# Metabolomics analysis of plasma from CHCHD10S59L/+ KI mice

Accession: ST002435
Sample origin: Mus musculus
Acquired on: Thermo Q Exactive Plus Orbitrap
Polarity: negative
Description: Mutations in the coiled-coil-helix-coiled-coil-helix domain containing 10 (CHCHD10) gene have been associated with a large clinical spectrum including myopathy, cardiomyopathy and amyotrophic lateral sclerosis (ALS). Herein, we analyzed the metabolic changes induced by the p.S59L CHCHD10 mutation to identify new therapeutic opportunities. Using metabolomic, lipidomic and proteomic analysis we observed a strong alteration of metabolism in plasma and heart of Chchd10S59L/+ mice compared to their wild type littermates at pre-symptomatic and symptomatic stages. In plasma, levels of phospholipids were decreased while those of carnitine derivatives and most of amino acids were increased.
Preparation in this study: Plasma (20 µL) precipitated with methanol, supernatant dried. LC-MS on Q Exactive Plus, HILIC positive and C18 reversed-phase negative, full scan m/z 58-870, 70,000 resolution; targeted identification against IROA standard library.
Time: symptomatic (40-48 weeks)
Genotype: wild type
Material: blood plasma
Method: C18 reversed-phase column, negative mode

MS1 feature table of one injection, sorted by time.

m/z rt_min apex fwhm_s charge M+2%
503.926 0.93 4.8e5 3 - -
256.895 0.93 4.6e5 1 - -
297.734 0.93 4.5e5 1 - -
201.035 0.93 4.3e5 2 - -
212.886 0.93 3.8e5 1 - -
408.992 0.93 3.2e5 3 - -
276.885 0.93 3.2e5 2 - -
394.846 0.93 2.9e5 1 - -
410.820 0.93 2.8e5 1 - -
341.794 0.93 2.7e5 2 - -
190.862 0.93 2.5e5 4 - -
292.859 0.93 2.4e5 1 - -
228.861 0.93 2.0e5 1 - -
270.932 0.93 1.9e5 1 - -
375.019 0.93 1.9e5 2 - -
111.019 0.93 1.5e5 4 - -
124.890 0.93 1.5e5 1 - -
586.947 0.93 1.4e5 2 - -
472.996 0.93 1.4e5 2 - -
354.860 0.93 1.3e5 1 - -
172.899 0.93 6.9e5 2 - -
290.862 0.93 6.2e5 2 - -
234.820 0.93 4.3e5 1 - -
403.794 0.93 4.0e5 1 - -
252.905 0.93 3.5e5 2 - -
441.926 0.93 2.8e5 2 - -
271.034 0.93 2.5e5 4 - -
419.768 0.93 2.0e5 1 - -
470.701 0.93 2.0e5 3 - -
138.914 0.93 1.8e5 1 - -
186.865 0.93 1.7e5 2 - -
482.102 0.93 1.5e5 2 - -
446.949 0.93 1.2e5 2 - -
255.060 0.94 6.9e5 4 - -
383.809 0.94 5.9e5 2 - -
188.865 0.94 5.2e5 3 - -
369.011 0.94 4.9e5 3 - -
451.015 0.94 4.6e5 3 - -
286.844 0.94 4.4e5 2 - -
481.944 0.94 4.2e5 3 - -
